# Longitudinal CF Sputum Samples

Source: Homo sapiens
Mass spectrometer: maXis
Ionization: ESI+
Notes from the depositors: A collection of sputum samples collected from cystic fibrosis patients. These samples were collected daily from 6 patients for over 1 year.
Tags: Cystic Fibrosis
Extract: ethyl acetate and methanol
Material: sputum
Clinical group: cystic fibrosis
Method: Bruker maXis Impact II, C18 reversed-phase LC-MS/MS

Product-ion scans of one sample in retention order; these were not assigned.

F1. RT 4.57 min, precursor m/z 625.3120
86.0958 (3), 129.1006 (4), 132.0992 (6), 143.1124 (6), 173.1241 (4), 185.0881 (5), 185.1628 (7), 187.1410 (14), 213.1593 (4), 215.1347 (9), 225.0834 (3), 247.1130 (21), 339.1645 (7), 357.1739 (4), 412.1823 (4), 422.7102 (4), 433.4376 (3), 437.2133 (4), 474.8239 (4), 497.2902 (4), 504.2730 (3), 524.8106 (3), 532.3397 (4), 550.2838 (3), 551.2730 (6), 607.5385 (4), 622.0268 (100), 623.0347 (21)

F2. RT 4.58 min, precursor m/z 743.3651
213.1595 (16), 246.0861 (25), 315.1292 (17), 333.1272 (24), 334.1704 (15), 349.1504 (13), 361.1736 (17), 417.2390 (22), 435.2745 (13), 440.8045 (12), 448.2289 (12), 462.1796 (13), 478.7792 (13), 481.1941 (16), 532.5959 (13), 551.2541 (12), 564.3121 (33), 565.3047 (13), 579.2603 (12), 677.3621 (19), 677.3979 (14), 695.7245 (14), 730.0226 (14), 734.3531 (29), 734.8680 (14), 740.3535 (16), 741.3770 (14), 743.3639 (100)

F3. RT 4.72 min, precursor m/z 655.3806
86.0911 (18), 212.0999 (41), 213.1555 (13), 228.1311 (11), 246.0916 (46), 325.1857 (17), 341.2086 (15), 345.1619 (23), 359.1722 (69), 360.1688 (17), 424.2488 (12), 425.2407 (20), 440.2862 (19), 441.2854 (15), 442.2674 (100), 443.2624 (21), 444.2699 (29), 458.2414 (34), 472.2577 (56), 509.2750 (29), 510.2700 (15), 543.3385 (14), 544.3300 (13), 554.3060 (13), 556.3439 (11), 571.3257 (63), 572.3293 (15), 622.3593 (15)

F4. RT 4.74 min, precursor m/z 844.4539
136.0734 (38), 145.0903 (22), 173.0894 (24), 243.1297 (12), 286.1802 (39), 417.7180 (66), 418.2177 (47), 499.2496 (21), 499.7569 (26), 500.2677 (14), 549.2779 (20), 607.3176 (13), 652.0184 (13), 657.3549 (13), 722.4105 (12), 737.3810 (13), 760.4174 (24), 760.7806 (13), 793.1135 (13), 794.1149 (17), 814.4066 (12), 834.4286 (100), 835.4246 (42), 836.4146 (17), 839.8742 (16), 841.2235 (13), 842.4083 (12), 844.4470 (21)

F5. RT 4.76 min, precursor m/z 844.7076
136.0723 (51), 145.0923 (16), 286.1777 (12), 362.2094 (9), 417.7138 (72), 418.2133 (30), 472.2514 (9), 499.2458 (47), 499.7506 (14), 551.2888 (12), 552.2905 (8), 607.3058 (14), 607.7980 (9), 608.3090 (13), 651.6718 (8), 656.8503 (12), 657.3693 (16), 727.7301 (18), 737.3640 (22), 760.0842 (19), 760.7474 (24), 793.0972 (11), 793.4412 (19), 793.7784 (23), 794.1263 (13), 834.4236 (100), 835.4298 (54), 841.3819 (8)

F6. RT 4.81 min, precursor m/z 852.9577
233.1213 (25), 234.1287 (10), 261.1281 (15), 306.2914 (12), 315.1609 (10), 346.1972 (41), 623.8351 (10), 641.8474 (11), 657.3752 (10), 660.3607 (20), 671.3678 (18), 671.8438 (12), 672.3464 (11), 680.3499 (13), 680.8615 (18), 736.8997 (27), 737.4095 (48), 763.8093 (10), 774.0880 (10), 795.4119 (22), 807.9996 (13), 815.5822 (11), 828.4388 (10), 843.9406 (21), 845.4297 (12), 848.1490 (14), 850.0502 (13), 852.9518 (100)

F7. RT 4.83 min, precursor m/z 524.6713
106.0611 (33), 107.0624 (6), 114.0323 (10), 120.0779 (7), 129.1011 (6), 160.0401 (100), 161.0445 (9), 162.0353 (12), 163.0773 (8), 174.0509 (11), 189.0637 (11), 191.0799 (5), 192.0453 (6), 208.1097 (8), 236.0353 (5), 279.1093 (7), 289.1051 (5), 308.1321 (7), 325.1449 (8), 333.0898 (33), 334.0978 (9), 350.1122 (12), 356.9227 (5), 364.1268 (6), 410.1771 (6), 438.1831 (7), 460.2477 (6), 486.2204 (9)

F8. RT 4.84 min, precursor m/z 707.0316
120.0877 (9), 159.0847 (7), 175.0811 (7), 202.0799 (13), 212.1655 (8), 218.0928 (24), 229.1513 (100), 230.1572 (11), 243.1317 (12), 245.1284 (8), 246.0924 (17), 260.0988 (10), 268.1458 (8), 295.1687 (8), 301.1252 (8), 329.1245 (9), 338.2163 (8), 342.1971 (9), 345.1585 (23), 373.1802 (20), 428.2312 (11), 614.7438 (10), 626.7918 (9), 648.1339 (7), 683.3120 (10), 694.3538 (7), 703.6896 (7), 704.0295 (8)

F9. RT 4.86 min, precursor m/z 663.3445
110.0694 (12), 129.0989 (13), 136.0746 (9), 155.1143 (14), 156.0746 (31), 207.1128 (16), 235.1042 (11), 301.1271 (15), 319.1384 (14), 320.1385 (9), 410.8344 (11), 418.2025 (15), 448.7337 (11), 457.7416 (9), 473.2118 (10), 513.7799 (9), 533.2319 (18), 549.7642 (10), 558.2579 (10), 586.2881 (11), 615.3386 (11), 637.3507 (10), 646.3247 (10), 648.5963 (11), 657.3361 (25), 658.0051 (9), 658.1114 (14), 663.3495 (100)

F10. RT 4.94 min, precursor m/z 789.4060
136.0675 (9), 137.0775 (8), 141.1193 (9), 241.1376 (7), 297.1003 (7), 372.2000 (7), 373.2055 (8), 404.2005 (8), 501.2135 (7), 501.8465 (7), 527.3159 (11), 548.5641 (8), 591.2851 (11), 604.5435 (8), 605.5511 (100), 606.5560 (27), 629.3057 (9), 645.7504 (8), 717.3196 (9), 732.4605 (8), 754.4000 (12), 754.7169 (11), 755.4265 (8), 762.4401 (8), 780.4068 (24), 786.6206 (8), 786.6990 (10), 789.4059 (10)

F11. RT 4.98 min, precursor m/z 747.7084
86.0901 (6), 104.0479 (20), 246.0920 (34), 247.0912 (6), 315.1182 (8), 333.1229 (29), 349.1613 (5), 434.2355 (5), 435.1708 (13), 448.2122 (7), 452.1939 (7), 462.1731 (15), 542.9080 (6), 562.2464 (7), 622.9843 (5), 656.7422 (6), 660.3447 (7), 677.8234 (6), 703.3768 (9), 704.3704 (11), 713.7938 (6), 716.8834 (6), 717.3858 (9), 741.7134 (10), 742.0428 (12), 742.3668 (10), 742.6892 (6), 747.7081 (100)

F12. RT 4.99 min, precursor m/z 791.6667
101.0675 (10), 201.1241 (7), 215.1413 (11), 244.1660 (7), 298.1389 (7), 441.2570 (9), 594.2206 (7), 603.5389 (12), 604.5359 (12), 605.5452 (100), 606.5544 (54), 607.5535 (9), 620.8392 (9), 631.1693 (9), 644.8766 (10), 663.9568 (8), 664.5292 (9), 665.0682 (8), 670.8705 (11), 700.2134 (9), 749.8609 (8), 760.8087 (8), 764.6373 (8), 788.3549 (8), 788.3955 (9), 789.4117 (11), 790.0668 (9), 791.6739 (13)

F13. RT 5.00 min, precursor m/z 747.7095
104.0465 (13), 120.0748 (5), 201.0665 (10), 218.0979 (11), 229.0560 (5), 246.0864 (49), 247.0984 (8), 305.1237 (6), 333.1205 (33), 349.1426 (7), 432.1867 (6), 452.1909 (6), 463.1678 (8), 480.1937 (14), 660.3547 (9), 660.8560 (10), 661.3689 (7), 703.3828 (5), 705.3757 (6), 716.8937 (11), 717.4076 (7), 736.0240 (6), 741.3666 (8), 741.7118 (11), 742.0452 (6), 742.3721 (7), 742.6999 (7), 747.7081 (100)

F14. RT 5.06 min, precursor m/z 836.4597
229.1599 (10), 322.1428 (12), 390.1742 (16), 450.2346 (30), 451.2343 (10), 451.3263 (8), 515.2576 (8), 519.2260 (23), 545.1398 (9), 563.3258 (42), 565.3077 (8), 599.0638 (8), 662.3866 (14), 663.3769 (9), 666.2746 (9), 701.8604 (8), 703.9467 (9), 704.4160 (10), 708.3743 (10), 761.7039 (9), 775.4666 (10), 779.3691 (11), 815.9553 (10), 816.4014 (8), 825.9598 (9), 828.9622 (10), 833.9612 (100), 834.4694 (55)

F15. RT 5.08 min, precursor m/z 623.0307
86.0878 (14), 129.0955 (19), 224.1703 (12), 229.1503 (15), 288.9348 (12), 314.1594 (12), 346.1902 (12), 347.0135 (11), 351.9583 (13), 353.9543 (18), 371.2496 (13), 413.9812 (14), 415.9685 (16), 426.0783 (13), 450.8629 (12), 455.9961 (13), 472.1992 (13), 474.8722 (17), 475.9871 (16), 477.9923 (32), 493.9916 (13), 519.2245 (13), 540.0019 (81), 541.0045 (13), 558.0125 (17), 558.0456 (11), 576.8160 (12), 623.0362 (100)

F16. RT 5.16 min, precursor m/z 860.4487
216.0994 (14), 228.1333 (12), 267.1319 (38), 268.1363 (9), 329.1803 (12), 363.1663 (28), 364.1557 (11), 381.1768 (100), 382.1776 (15), 476.2497 (11), 477.2411 (10), 494.2619 (63), 495.2583 (20), 557.2814 (11), 604.8183 (18), 605.3124 (11), 613.8174 (18), 614.3244 (13), 670.3668 (11), 670.8695 (26), 709.4008 (10), 777.9062 (32), 778.4138 (38), 778.9188 (17), 851.4483 (30), 851.9445 (61), 852.4408 (39), 860.4409 (26)

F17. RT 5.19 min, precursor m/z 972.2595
136.0706 (42), 166.0863 (24), 253.1156 (100), 364.1470 (31), 382.1628 (70), 383.1660 (15), 529.2426 (17), 672.8214 (49), 673.3301 (37), 673.8139 (14), 676.2944 (15), 677.3096 (12), 704.9246 (12), 727.4009 (23), 747.8661 (11), 754.3573 (23), 754.8547 (17), 760.0817 (11), 793.4423 (32), 793.7963 (16), 794.1011 (11), 794.4531 (13), 847.8051 (16), 848.1272 (11), 848.4619 (21), 848.8097 (11), 880.5032 (12), 963.4969 (11)

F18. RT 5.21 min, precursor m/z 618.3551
86.0897 (59), 132.0990 (100), 137.0613 (40), 187.1045 (43), 213.1576 (35), 227.1721 (36), 231.1706 (84), 234.1222 (51), 264.1166 (33), 295.1232 (31), 345.2594 (41), 361.1824 (35), 390.1933 (54), 446.7534 (31), 492.0115 (37), 503.5053 (41), 503.7805 (74), 504.2855 (31), 519.2279 (71), 572.7905 (33), 587.2753 (30), 599.7195 (33), 600.6315 (41), 603.5034 (32), 605.2834 (31), 609.3699 (34), 612.3312 (30), 616.8212 (30)

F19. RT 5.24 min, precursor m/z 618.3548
120.0789 (27), 185.1595 (53), 212.1074 (26), 213.1543 (31), 231.1689 (100), 234.1152 (35), 260.1371 (25), 314.1126 (23), 376.2247 (27), 405.1783 (26), 447.2256 (38), 465.2716 (21), 498.9800 (23), 503.2740 (72), 503.7768 (25), 504.2568 (26), 506.2386 (24), 519.2368 (23), 544.5544 (25), 552.8049 (70), 553.8289 (27), 559.2933 (26), 574.0883 (23), 574.3533 (23), 576.3451 (23), 592.3157 (22), 609.3488 (27), 615.2675 (25)

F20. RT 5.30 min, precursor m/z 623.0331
115.9575 (11), 120.0768 (20), 129.0531 (13), 129.1006 (16), 162.0318 (13), 204.9701 (13), 212.0965 (12), 258.1351 (13), 289.9400 (15), 329.9610 (11), 331.9485 (17), 350.9591 (11), 351.9932 (12), 393.9784 (55), 395.9863 (11), 398.1849 (13), 413.9778 (32), 415.9620 (13), 423.7119 (16), 444.7235 (15), 455.9856 (27), 475.9833 (21), 477.9818 (28), 502.3135 (14), 540.0038 (99), 558.0199 (34), 616.6483 (13), 623.0284 (100)

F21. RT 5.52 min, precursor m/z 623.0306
104.9954 (16), 130.0603 (11), 141.1010 (10), 155.0768 (12), 161.0336 (9), 184.0732 (9), 185.0466 (11), 211.1171 (10), 227.1043 (10), 247.1048 (10), 306.9574 (16), 331.2155 (11), 331.9405 (23), 333.2000 (12), 333.9492 (11), 351.9648 (18), 413.9878 (18), 455.9846 (10), 475.9923 (26), 477.9775 (12), 490.9857 (10), 540.0065 (65), 542.7378 (13), 558.0151 (25), 579.9103 (9), 602.0005 (14), 621.4269 (10), 623.0274 (100)

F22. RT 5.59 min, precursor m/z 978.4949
120.0744 (10), 226.1451 (10), 230.1103 (100), 231.0568 (7), 231.1106 (7), 232.1121 (12), 332.1670 (7), 403.1871 (12), 409.1536 (8), 431.1776 (8), 520.2488 (7), 530.2567 (7), 586.2916 (7), 605.5700 (7), 623.6033 (8), 626.4146 (7), 648.6863 (7), 657.4575 (7), 780.9433 (7), 841.4988 (9), 878.4581 (14), 880.8460 (8), 892.4537 (7), 896.8674 (15), 903.8513 (10), 912.9049 (9), 927.9885 (7), 975.2446 (9)

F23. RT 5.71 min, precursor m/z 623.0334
86.0896 (16), 129.0968 (14), 156.0736 (12), 197.9783 (13), 213.1665 (13), 225.0731 (15), 245.9324 (19), 256.1442 (15), 257.1354 (15), 325.9143 (14), 329.9570 (12), 331.9557 (12), 334.9657 (14), 349.9528 (12), 361.2741 (12), 409.6741 (11), 413.9746 (12), 416.8533 (13), 416.9629 (18), 454.2185 (15), 455.9806 (19), 477.9843 (35), 478.1187 (11), 540.0112 (100), 541.0123 (13), 558.0063 (22), 588.2943 (11), 623.0319 (80)

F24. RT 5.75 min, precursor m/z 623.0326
99.0392 (12), 123.1101 (9), 126.0052 (12), 142.1203 (12), 246.1290 (16), 247.9268 (15), 251.1224 (11), 305.3219 (11), 311.9500 (20), 331.9522 (17), 343.1638 (10), 351.8950 (11), 385.4722 (15), 413.9678 (17), 426.2002 (10), 430.2068 (10), 463.0080 (11), 477.9954 (15), 507.7275 (11), 509.5517 (12), 510.2876 (16), 525.2914 (9), 528.0309 (10), 536.6470 (10), 540.0110 (60), 558.0179 (24), 587.3380 (15), 623.0297 (100)

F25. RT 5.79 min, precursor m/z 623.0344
100.9996 (18), 203.9576 (16), 250.9141 (22), 258.1342 (16), 264.2719 (15), 282.2809 (34), 285.9529 (14), 287.0816 (18), 306.2935 (16), 310.0102 (14), 331.9709 (17), 379.1645 (14), 385.8687 (16), 388.4766 (14), 393.9756 (46), 403.9195 (19), 411.9843 (20), 415.2269 (15), 434.9777 (19), 475.9857 (17), 478.0005 (34), 494.0095 (14), 520.0061 (27), 540.0023 (75), 541.0076 (21), 558.0096 (31), 573.8094 (18), 623.0311 (100)

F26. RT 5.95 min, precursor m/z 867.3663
86.0897 (3), 129.0989 (3), 159.0874 (3), 199.1100 (3), 204.9842 (3), 256.1826 (3), 274.0911 (4), 280.1647 (3), 289.1487 (3), 301.1289 (3), 394.1738 (3), 437.1853 (5), 438.1927 (3), 453.1644 (100), 454.1681 (41), 455.1758 (8), 525.7693 (4), 528.5157 (5), 565.1787 (4), 604.5413 (3), 605.5528 (10), 606.5425 (4), 637.6498 (5), 647.7571 (4), 668.9052 (3), 743.2202 (4), 751.0490 (3), 845.0156 (4)

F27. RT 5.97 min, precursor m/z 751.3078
101.0667 (4), 136.0723 (15), 203.1031 (5), 219.1060 (10), 281.1315 (4), 323.6656 (6), 335.2186 (5), 337.1082 (7), 342.1435 (4), 356.1957 (4), 361.2736 (16), 388.9646 (4), 435.7369 (5), 437.1927 (100), 438.1970 (23), 439.2095 (4), 443.3006 (5), 471.3096 (4), 479.7610 (4), 481.2664 (5), 510.9633 (4), 548.3255 (4), 597.2741 (4), 611.5530 (4), 655.3685 (4), 678.6102 (5), 732.4196 (4), 749.6867 (4)

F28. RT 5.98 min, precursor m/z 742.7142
86.0928 (8), 136.1636 (9), 141.0977 (9), 159.1151 (8), 230.1541 (9), 244.1441 (8), 295.1082 (11), 308.2161 (8), 327.1401 (9), 374.1364 (8), 403.2131 (8), 415.2091 (8), 437.1954 (100), 438.2059 (18), 453.1558 (9), 467.2168 (9), 521.2833 (8), 527.8015 (10), 555.2985 (8), 603.5389 (22), 604.7993 (10), 623.6965 (9), 648.3182 (9), 685.8644 (9), 688.5958 (10), 705.0754 (9), 730.3016 (14), 741.0175 (8)

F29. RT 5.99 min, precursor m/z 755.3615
104.1013 (8), 128.0667 (11), 131.1000 (9), 184.0768 (8), 219.1107 (8), 267.1152 (12), 268.1254 (8), 278.0868 (8), 286.0979 (11), 295.1370 (8), 361.2745 (11), 366.1434 (12), 368.1403 (8), 437.1902 (100), 438.1990 (37), 439.2007 (14), 544.0715 (8), 555.2465 (11), 569.3165 (8), 613.5541 (11), 627.7427 (7), 635.9011 (11), 685.1570 (8), 724.4393 (9), 748.3754 (8), 749.6191 (7), 749.6751 (9), 755.3664 (19)

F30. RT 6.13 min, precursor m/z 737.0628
97.9893 (13), 121.0797 (9), 184.0705 (100), 213.1497 (8), 228.0842 (9), 243.1010 (16), 245.1297 (9), 249.1596 (13), 274.2781 (9), 277.1474 (13), 302.1337 (11), 305.1599 (9), 323.2256 (10), 434.2204 (10), 437.1892 (21), 477.2606 (10), 518.2944 (10), 534.2574 (10), 542.7977 (10), 543.7919 (10), 554.9618 (11), 576.9830 (9), 596.3239 (17), 657.3405 (13), 701.7493 (11), 709.3475 (10), 726.3898 (10), 734.5655 (34)

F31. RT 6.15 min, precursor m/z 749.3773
110.0763 (10), 136.0704 (28), 184.0699 (27), 243.1251 (11), 249.1578 (100), 250.1657 (16), 277.1551 (45), 278.1609 (17), 293.2802 (11), 338.1009 (9), 348.1844 (34), 354.1393 (11), 361.2795 (25), 364.2632 (9), 385.2588 (12), 415.2101 (12), 419.2371 (16), 437.1903 (56), 518.2947 (12), 519.8057 (10), 560.2901 (10), 605.5479 (27), 606.5571 (14), 638.6203 (10), 729.2838 (9), 745.6531 (9), 746.6005 (31), 749.3700 (24)

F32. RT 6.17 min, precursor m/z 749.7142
125.0022 (7), 136.0716 (30), 165.1100 (8), 184.0731 (39), 242.1456 (11), 243.1329 (9), 249.1555 (100), 250.1578 (7), 251.1649 (13), 277.1525 (53), 278.1602 (17), 337.0984 (8), 348.1920 (32), 349.1892 (11), 361.2730 (19), 419.2333 (8), 437.1926 (32), 438.1943 (12), 447.2265 (8), 605.5598 (21), 606.5612 (13), 611.5364 (10), 656.3225 (9), 667.2907 (8), 746.6056 (18), 747.6052 (15), 747.6690 (13), 749.7044 (17)

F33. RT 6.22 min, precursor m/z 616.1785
95.0427 (6), 184.0779 (5), 185.1243 (5), 239.2307 (4), 262.9117 (6), 264.2704 (5), 286.1495 (5), 312.1107 (5), 323.1786 (5), 331.1984 (5), 355.9272 (4), 375.2493 (4), 416.1083 (5), 443.1393 (4), 443.3358 (6), 464.2705 (4), 474.8808 (6), 516.2362 (4), 524.2286 (6), 555.1683 (4), 557.1642 (34), 558.1599 (17), 561.3040 (6), 562.0284 (4), 567.7126 (4), 572.0463 (4), 614.1774 (22), 616.1730 (100)

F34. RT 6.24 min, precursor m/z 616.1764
87.0487 (2), 126.0614 (3), 169.0683 (2), 204.0791 (2), 212.9937 (3), 239.1671 (2), 253.8926 (2), 282.2726 (3), 309.1292 (2), 310.8633 (3), 314.9404 (3), 323.2086 (3), 338.1091 (3), 367.1671 (2), 367.2342 (3), 371.1808 (3), 400.0549 (3), 409.1741 (2), 423.1407 (3), 544.1343 (2), 555.1677 (3), 557.1630 (26), 557.3513 (3), 558.1651 (12), 559.1675 (3), 583.7768 (4), 614.1852 (7), 616.1735 (100)

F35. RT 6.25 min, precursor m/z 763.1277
129.0611 (9), 131.1113 (8), 181.1010 (10), 184.0708 (100), 187.1405 (39), 204.0789 (17), 215.1363 (26), 215.1677 (10), 274.0995 (11), 284.1272 (12), 337.2788 (7), 343.1954 (21), 441.7263 (9), 577.5229 (26), 578.5158 (12), 578.7864 (10), 605.8609 (10), 678.0922 (10), 696.1689 (8), 704.7165 (7), 705.3635 (13), 705.5929 (8), 707.4312 (9), 711.2181 (8), 723.4200 (8), 759.6272 (9), 760.5928 (18), 761.5902 (23)

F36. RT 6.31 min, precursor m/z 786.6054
86.0915 (2), 155.0066 (4), 184.0701 (94), 185.0735 (7), 186.0762 (3), 200.1040 (3), 263.2331 (3), 265.2566 (4), 267.2722 (3), 337.2733 (4), 339.2948 (4), 341.3033 (3), 342.3002 (3), 352.2818 (4), 353.2920 (2), 354.2965 (5), 421.2715 (3), 425.7926 (3), 498.7995 (3), 527.0220 (2), 574.8156 (2), 603.5366 (25), 603.6163 (3), 604.5360 (11), 605.5494 (100), 606.5521 (14), 679.0181 (2), 786.6085 (7)

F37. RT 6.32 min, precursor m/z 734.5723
95.0784 (4), 119.0491 (5), 120.0755 (4), 124.9959 (12), 127.1237 (5), 184.0698 (100), 185.0762 (15), 202.0995 (4), 210.1060 (4), 211.1443 (6), 220.9874 (4), 223.1021 (4), 227.1871 (4), 254.1494 (4), 265.2526 (4), 308.2970 (4), 319.3059 (6), 339.3002 (8), 355.8801 (4), 431.2922 (4), 470.7479 (4), 536.8193 (4), 542.2973 (4), 581.8874 (4), 591.5656 (6), 616.1724 (6), 635.4909 (4), 734.5790 (9)

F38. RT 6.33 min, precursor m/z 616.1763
95.0805 (2), 129.1005 (1), 226.1165 (1), 263.1284 (1), 264.2704 (2), 268.1110 (1), 314.2751 (2), 332.9785 (1), 350.1538 (1), 385.0520 (1), 394.1509 (2), 422.9076 (1), 445.0861 (1), 457.0925 (1), 498.1458 (3), 528.1248 (1), 543.1523 (2), 555.1710 (2), 557.1603 (29), 558.1657 (13), 558.2549 (1), 559.1641 (2), 591.7880 (1), 599.1736 (2), 605.3221 (2), 613.2202 (1), 614.1779 (3), 616.1754 (100)

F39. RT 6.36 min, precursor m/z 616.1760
126.0572 (2), 136.0667 (1), 159.0833 (2), 204.0792 (1), 237.1085 (1), 264.2629 (1), 288.1718 (2), 295.0194 (1), 308.9445 (2), 337.2717 (1), 339.2693 (1), 365.1297 (2), 442.8999 (1), 457.2119 (1), 473.1892 (1), 496.1551 (1), 498.1548 (1), 535.6223 (1), 555.1699 (3), 557.1624 (21), 557.2555 (1), 557.3040 (1), 558.1637 (9), 559.1562 (2), 581.3261 (1), 608.2632 (1), 614.1749 (5), 616.1757 (100)

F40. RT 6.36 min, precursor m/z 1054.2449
118.0424 (4), 230.1156 (4), 301.1935 (5), 341.1348 (4), 358.1706 (100), 359.1779 (7), 372.1595 (4), 438.2654 (3), 471.2447 (9), 471.2833 (7), 472.2544 (4), 479.3019 (4), 584.3293 (3), 756.0517 (3), 757.3636 (6), 812.5495 (7), 845.6600 (4), 862.7735 (5), 878.2473 (6), 945.0521 (4), 948.8657 (5), 949.4746 (4), 951.2121 (4), 954.9829 (4), 991.9029 (4), 1011.2176 (4), 1041.1150 (4), 1054.2307 (14)

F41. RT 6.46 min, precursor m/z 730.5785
98.9778 (7), 159.0871 (6), 159.1275 (8), 184.0707 (100), 184.1184 (7), 204.1783 (5), 217.1355 (6), 297.9425 (6), 338.2790 (8), 339.2877 (40), 340.2862 (10), 362.2679 (6), 365.2653 (6), 444.7079 (5), 472.7562 (8), 497.1633 (7), 510.2387 (5), 589.5631 (8), 590.5511 (9), 591.5699 (13), 611.3873 (6), 616.3326 (5), 617.1570 (7), 621.2883 (5), 652.1608 (7), 675.3745 (9), 698.9113 (7), 723.3281 (8)

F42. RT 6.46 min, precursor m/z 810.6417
86.0917 (6), 115.9553 (6), 138.0499 (5), 169.1282 (5), 184.0712 (100), 185.0696 (6), 207.9924 (35), 284.1393 (8), 292.1011 (6), 337.2772 (12), 338.2700 (7), 370.2014 (7), 374.2683 (6), 474.3665 (8), 493.1454 (6), 494.2398 (5), 524.2217 (6), 540.3004 (6), 546.2504 (6), 581.6130 (5), 600.1605 (5), 605.5405 (11), 627.5300 (8), 629.5499 (15), 638.6735 (7), 721.8284 (5), 728.3824 (6), 741.4759 (8)

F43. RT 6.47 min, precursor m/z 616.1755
313.2735 (1), 498.1512 (2), 543.1456 (1), 555.1667 (3), 557.1626 (34), 558.1659 (12), 559.1643 (2), 614.1833 (7), 616.1761 (100)

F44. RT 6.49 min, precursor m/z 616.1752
313.2716 (2), 498.1452 (2), 544.1469 (1), 555.1701 (2), 557.1620 (47), 558.1658 (15), 559.1654 (3), 614.1855 (3), 616.1753 (100)

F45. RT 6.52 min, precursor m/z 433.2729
84.0372 (7), 97.0957 (7), 107.0819 (8), 109.0994 (8), 116.0126 (25), 119.0824 (8), 136.9270 (9), 137.1227 (9), 142.1528 (7), 146.0386 (7), 149.0957 (8), 190.9632 (15), 194.9512 (7), 207.9598 (9), 226.2516 (24), 238.2467 (13), 277.9830 (7), 284.2380 (100), 285.2554 (16), 286.2467 (13), 312.2266 (7), 313.2114 (11), 330.2438 (22), 331.1546 (7), 337.0398 (7), 370.2383 (27), 387.2697 (17), 422.1995 (8)

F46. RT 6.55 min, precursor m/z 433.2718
97.0947 (8), 116.0107 (7), 116.0513 (8), 119.0826 (10), 127.0541 (7), 133.0615 (24), 136.9250 (8), 141.0670 (8), 160.9077 (8), 162.0175 (8), 179.0522 (8), 190.9525 (9), 194.1194 (11), 226.2526 (13), 228.9728 (8), 241.2139 (7), 268.2155 (10), 284.2391 (100), 285.2546 (10), 321.2109 (6), 342.2428 (8), 357.2222 (6), 359.0867 (7), 365.1508 (8), 370.2326 (11), 387.2591 (9), 388.1864 (8), 395.4695 (8)

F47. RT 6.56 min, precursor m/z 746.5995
97.0561 (4), 104.1031 (4), 155.0876 (6), 184.0703 (100), 193.0611 (5), 197.1372 (6), 247.2348 (5), 267.2577 (5), 282.2729 (9), 283.2819 (5), 299.2551 (5), 313.2745 (10), 361.2685 (6), 388.3047 (5), 389.2005 (8), 422.1872 (5), 500.2624 (5), 509.3795 (5), 517.8139 (6), 534.2903 (4), 603.5262 (11), 603.5812 (6), 605.5442 (24), 606.5449 (15), 670.4181 (5), 688.3123 (5), 697.9228 (5), 746.6081 (8)

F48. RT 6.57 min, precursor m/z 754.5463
86.0641 (4), 95.0851 (4), 104.1028 (5), 130.1042 (4), 136.0712 (8), 146.9792 (9), 184.0694 (23), 200.1309 (6), 203.1710 (5), 260.1923 (19), 268.2233 (7), 320.2422 (5), 337.1124 (4), 361.2780 (10), 364.2553 (4), 368.3491 (7), 373.2835 (8), 382.2718 (33), 383.2747 (7), 389.3178 (6), 392.2896 (8), 467.3541 (15), 468.3574 (7), 495.3590 (14), 496.3566 (5), 678.1769 (5), 690.0784 (6), 754.5412 (100)

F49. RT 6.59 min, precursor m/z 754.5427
184.0711 (10), 187.1416 (4), 203.0621 (3), 242.1812 (4), 260.1936 (6), 262.1509 (3), 268.2349 (6), 283.2902 (3), 285.1988 (3), 337.2771 (5), 339.2823 (3), 359.2592 (3), 361.2711 (15), 363.3084 (3), 370.8571 (3), 382.2692 (34), 383.2716 (10), 390.2836 (3), 392.2788 (4), 450.3288 (6), 467.3697 (7), 468.3553 (5), 487.3272 (3), 495.3528 (10), 496.3560 (5), 511.3289 (3), 608.4399 (3), 754.5469 (100)

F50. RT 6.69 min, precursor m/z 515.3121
104.1021 (42), 105.1045 (4), 137.0539 (2), 146.9760 (9), 147.9831 (3), 169.1277 (2), 313.2776 (11), 358.1712 (2), 437.1952 (4), 459.2452 (100), 460.2478 (8), 478.2523 (4), 478.3263 (9), 479.3238 (3), 485.7754 (5), 515.3099 (11)

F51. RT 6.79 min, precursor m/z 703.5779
97.0993 (5), 120.0732 (6), 136.0762 (6), 153.1233 (7), 153.1475 (5), 169.1432 (7), 181.0257 (5), 181.0719 (7), 184.0702 (100), 185.0772 (11), 197.1712 (9), 280.1861 (5), 305.2903 (5), 308.8322 (6), 337.2743 (12), 339.2867 (8), 342.2939 (6), 353.9017 (5), 387.4585 (7), 393.1399 (6), 437.7970 (5), 453.3232 (5), 470.2346 (5), 523.4861 (6), 561.5232 (7), 594.2910 (6), 606.5767 (7), 624.1112 (5)
